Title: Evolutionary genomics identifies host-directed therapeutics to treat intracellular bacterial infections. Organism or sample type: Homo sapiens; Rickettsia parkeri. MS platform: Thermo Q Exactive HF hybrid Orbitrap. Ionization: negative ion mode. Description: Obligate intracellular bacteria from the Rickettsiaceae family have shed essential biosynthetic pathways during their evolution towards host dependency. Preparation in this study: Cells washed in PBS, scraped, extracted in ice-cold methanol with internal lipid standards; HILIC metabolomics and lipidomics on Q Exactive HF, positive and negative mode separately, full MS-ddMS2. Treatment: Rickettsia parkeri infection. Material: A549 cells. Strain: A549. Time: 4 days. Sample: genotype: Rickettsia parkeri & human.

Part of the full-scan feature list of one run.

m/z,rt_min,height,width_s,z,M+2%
663.048,9.59,9.2e4,3,-,-
282.962,9.60,1.2e6,7,1,-
362.051,9.60,1.1e6,4,1,-
247.057,9.60,9.6e5,3,1,-
345.034,9.60,3.3e5,2,-,-
225.099,9.60,2.9e5,2,-,-
278.993,9.60,1.3e5,3,-,-
229.046,9.60,1.1e5,3,-,-
249.942,9.60,9.0e4,12,-,-
96.951,9.61,5.5e5,2,-,-
377.013,9.61,1.8e5,9,-,-
364.082,9.61,1.1e5,3,-,-
564.779,9.61,9.5e4,4,-,-
194.895,9.61,9.2e4,4,-,-
89.024,9.62,1.2e6,29,-,-
254.991,9.62,2.7e5,2,-,-
352.968,9.62,1.8e5,2,-,-
244.141,9.62,1.5e5,3,-,-
664.118,9.63,5.8e5,3,1,6
754.360,9.63,3.6e5,3,2,-
266.088,9.63,1.6e5,3,-,-
435.119,9.63,1.6e5,3,-,-
356.016,9.63,1.5e5,2,-,-
115.040,9.64,1.0e5,19,-,-
229.067,9.65,1.8e5,21,-,-
518.068,9.65,1.3e5,2,-,-
442.088,9.65,1.3e5,4,-,-
540.066,9.65,1.1e5,3,-,-
187.942,9.65,1.2e6,14,-,-
232.931,9.65,1.1e6,14,1,-
445.015,9.65,8.7e5,3,-,-
229.937,9.65,5.2e5,14,-,-
288.987,9.65,4.3e5,3,-,-
64.756,9.65,3.8e5,3,-,-
358.947,9.65,3.1e5,3,1,-
64.757,9.65,2.9e5,3,-,-
552.953,9.65,2.9e5,4,-,-
327.010,9.65,2.8e5,3,-,-
451.050,9.65,1.8e5,3,-,-
186.934,9.65,1.6e5,9,-,-
